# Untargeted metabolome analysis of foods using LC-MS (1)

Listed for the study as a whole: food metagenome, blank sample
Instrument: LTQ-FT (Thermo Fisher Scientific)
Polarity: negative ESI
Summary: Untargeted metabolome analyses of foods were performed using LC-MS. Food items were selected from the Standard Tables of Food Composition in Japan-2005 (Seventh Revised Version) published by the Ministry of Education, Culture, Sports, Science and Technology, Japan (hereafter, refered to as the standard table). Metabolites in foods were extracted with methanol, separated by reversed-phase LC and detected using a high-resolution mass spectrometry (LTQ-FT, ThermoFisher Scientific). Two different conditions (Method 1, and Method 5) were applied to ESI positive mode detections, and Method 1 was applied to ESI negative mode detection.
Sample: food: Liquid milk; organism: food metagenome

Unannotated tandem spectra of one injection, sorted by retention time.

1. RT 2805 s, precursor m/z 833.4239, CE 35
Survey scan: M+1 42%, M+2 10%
strong (>30%): 482.4113 815.5699
medium (5-30%): 369.3693 478.3347 595.4434 658.4084 702.3519
weak (<5%): 354.1941 771.4379 814.9491

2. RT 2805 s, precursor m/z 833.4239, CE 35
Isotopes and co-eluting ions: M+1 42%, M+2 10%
strong (>30%): 482.3639 815.4644
medium (5-30%): 478.2069 483.4492 595.3793 658.4863 659.4731 702.1462 816.5672
weak (<5%): 354.1625 369.4091 371.2990 425.2700 460.2830 479.1877 596.4135 703.1924 771.4308

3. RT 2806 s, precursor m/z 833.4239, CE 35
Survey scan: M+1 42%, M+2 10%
strong (>30%): 482.3513 483.4196 816.4327
medium (5-30%): 478.3121 484.4055 576.5655 595.5233 659.3978 799.2150 817.5179
weak (<5%): 307.2966 351.8271 355.4151 425.2881 479.3553 480.2392 596.3920 693.5317 703.3224

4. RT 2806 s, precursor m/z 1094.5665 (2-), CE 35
strong (>30%): 880.7738 921.6410 1070.9868 1074.1677 1077.0414 1079.5649 1080.2625
medium (5-30%): 327.1909 563.1580 836.8492 869.0121 878.4872 879.6130 884.4458 895.3435 912.8687 913.8621 937.1439 957.6438 987.3977 1013.2216 1037.6448 1053.0596 1053.9825 1055.3612 1062.4147 1064.8188 1065.5603 1069.1384 1074.8550 1078.0116 1212.8168 1257.6381 1262.6355 1274.5203 1291.4441

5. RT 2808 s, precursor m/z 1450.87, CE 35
strong (>30%): 1103.2253
medium (5-30%): 1255.8162

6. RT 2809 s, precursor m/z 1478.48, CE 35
strong (>30%): 1108.5508 1454.5890
medium (5-30%): 1176.6885

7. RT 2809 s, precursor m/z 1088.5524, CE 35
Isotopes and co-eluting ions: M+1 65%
strong (>30%): 683.4791
medium (5-30%): 667.8894 793.6790 849.5623 957.6205 1066.9102
weak (<5%): 402.2980 494.4574 518.4926 586.6436 665.4344 684.6440 702.7726 776.9139 833.6577 913.7144 982.3524 1071.6248

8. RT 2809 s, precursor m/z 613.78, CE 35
strong (>30%): 509.5434 517.2052 525.4447 570.0318 570.7184
medium (5-30%): 381.2123

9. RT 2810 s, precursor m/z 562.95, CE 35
strong (>30%): 304.9916 431.1565 503.1191 544.9344
medium (5-30%): 433.1075 475.5316 519.3954 526.8819

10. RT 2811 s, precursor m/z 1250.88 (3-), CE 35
strong (>30%): 1221.3524 1230.3162 1236.1812
medium (5-30%): 828.8049 834.9160 1010.5626 1182.6631 1191.8108 1201.0961 1207.0624 1209.4580 1211.5646 1215.5889 1220.5361 1223.9506 1226.0254 1229.0396 1233.1049 1234.8059 1359.2819
weak (<5%): 843.3981 969.7863 979.6509 986.4299 1080.4431 1152.6716 1157.8595 1174.6290 1191.1533 1222.1740 1237.1206 1289.4115 1313.3818 1315.3503 1343.8115 1385.7195

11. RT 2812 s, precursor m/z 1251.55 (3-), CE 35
strong (>30%): 1230.4814 1236.5044
medium (5-30%): 843.6543 1010.2679 1032.4250 1206.5768 1215.2810 1216.1252 1219.9774 1220.8652 1221.8073 1222.4175 1224.5166 1226.5928 1229.7032 1231.2617 1235.5009 1300.1884
weak (<5%): 821.6803 828.9690 1009.1340 1152.1143 1162.4565 1196.9850 1202.0825 1209.8555 1211.0647 1211.7009 1225.1748 1233.0737 1234.6964 1308.7720 1340.1899 1348.1027 1363.0607 1643.5096

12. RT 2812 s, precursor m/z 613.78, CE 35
strong (>30%): 564.2975 570.2833 571.7039 583.6998 595.4089 596.5015
medium (5-30%): 540.7767

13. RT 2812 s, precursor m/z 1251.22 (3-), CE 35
strong (>30%): 1221.7003 1230.3182 1236.3127
medium (5-30%): 821.2800 1031.9360 1191.1107 1205.8494 1211.8177 1215.6572 1220.5562 1224.2626 1226.4712 1229.0149 1231.1812 1234.8889
weak (<5%): 843.9202 856.7015 950.7234 1005.8058 1010.3550 1032.8933 1081.1707 1090.3192 1109.2871 1152.3280 1181.5266 1206.8430 1218.4297 1223.6519 1233.1113 1321.8418 1331.2556 1348.5775 1366.4253 1644.1129 1687.7902

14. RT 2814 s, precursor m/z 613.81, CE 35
strong (>30%): 482.3584 489.4731 554.3932 561.5372 568.3575 570.5573

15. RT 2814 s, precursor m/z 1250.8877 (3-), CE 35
strong (>30%): 1230.1211 1236.2146
medium (5-30%): 834.4322 843.6008 949.2764 1032.0964 1032.7046 1054.5837 1137.6364 1152.1658 1205.8494 1206.8408 1209.6635 1211.7129 1214.3912 1215.4077 1220.0881 1221.2212 1221.8254 1224.1437 1226.0591 1230.7778 1234.8435 1308.9114 1331.0802 1643.7635
weak (<5%): 995.6281 1075.5271 1168.3496 1177.6088 1195.0562 1200.8698 1227.6707 1321.9080 1334.4569 1509.5511

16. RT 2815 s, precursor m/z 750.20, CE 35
strong (>30%): 705.3815 706.4384 732.3069
medium (5-30%): 727.7535

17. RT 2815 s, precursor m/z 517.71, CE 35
strong (>30%): 273.0906 385.9962 397.2153 442.0776 471.0693 475.2485

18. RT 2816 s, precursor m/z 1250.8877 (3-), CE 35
strong (>30%): 1230.6061 1236.3519
medium (5-30%): 1214.9969 1215.9261 1220.2755 1221.3346 1222.1250 1224.0726 1224.8826 1226.4446 1227.0955 1229.5323 1232.8420 1234.8363
weak (<5%): 822.2819 844.3524 1006.2245 1032.1270 1153.2727 1176.2792 1183.6752 1190.2366 1200.1859 1205.6257 1206.3522 1207.4908 1210.2322 1330.7595

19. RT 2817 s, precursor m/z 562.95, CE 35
strong (>30%): 397.7738 544.2573 545.6333
medium (5-30%): 391.1761 518.1562 521.1246

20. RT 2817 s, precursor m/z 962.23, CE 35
strong (>30%): 437.6209 871.3640 944.4919

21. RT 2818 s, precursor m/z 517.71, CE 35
strong (>30%): 500.0213
medium (5-30%): 437.9957 472.9017

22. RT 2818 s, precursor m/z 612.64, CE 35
strong (>30%): 594.3320

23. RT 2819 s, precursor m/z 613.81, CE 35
strong (>30%): 567.5323 577.4062

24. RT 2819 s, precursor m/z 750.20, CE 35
strong (>30%): 608.6880 705.4630 706.3487
medium (5-30%): 512.0161 578.4893 621.3093 661.6874 697.8391 703.4484 732.0391

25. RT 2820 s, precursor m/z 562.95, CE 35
strong (>30%): 287.0547 357.0840 498.4698 544.0275
medium (5-30%): 444.4897 517.2440

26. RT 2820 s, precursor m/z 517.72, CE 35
strong (>30%): 459.3318 499.2264

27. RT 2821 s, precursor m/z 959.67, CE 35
strong (>30%): 690.4843 716.4272 826.2945 915.0449 949.5305
medium (5-30%): 697.1561

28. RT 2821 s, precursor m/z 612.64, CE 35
strong (>30%): 524.3668 544.5699

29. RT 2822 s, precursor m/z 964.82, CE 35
strong (>30%): 825.4976 907.4453 915.5347 916.2433

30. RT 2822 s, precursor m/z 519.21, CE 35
strong (>30%): 428.9154 473.4205 501.4334
medium (5-30%): 474.9727

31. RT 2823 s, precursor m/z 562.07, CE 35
strong (>30%): 498.4301 534.1088 544.6017
medium (5-30%): 317.1446

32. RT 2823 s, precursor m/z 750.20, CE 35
strong (>30%): 703.4462 705.4794
medium (5-30%): 393.1731 547.2360 704.8547 731.7387 732.6511

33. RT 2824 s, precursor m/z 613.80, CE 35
strong (>30%): 553.6444

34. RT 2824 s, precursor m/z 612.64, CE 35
strong (>30%): 494.5085 568.6517 590.0975

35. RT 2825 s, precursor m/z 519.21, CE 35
strong (>30%): 429.5555 473.2237 501.0370

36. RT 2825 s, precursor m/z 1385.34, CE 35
strong (>30%): 1255.7805 1272.6997 1366.1848 1366.8660
medium (5-30%): 1102.8416

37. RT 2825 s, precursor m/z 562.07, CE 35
strong (>30%): 356.2224 466.1451

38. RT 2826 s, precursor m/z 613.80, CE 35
strong (>30%): 293.0996 433.2883 551.3121

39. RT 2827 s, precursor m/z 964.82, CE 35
strong (>30%): 538.6318 730.4901 764.2071 850.2479 916.1323 945.1607

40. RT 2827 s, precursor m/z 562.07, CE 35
strong (>30%): 356.3251 543.1117
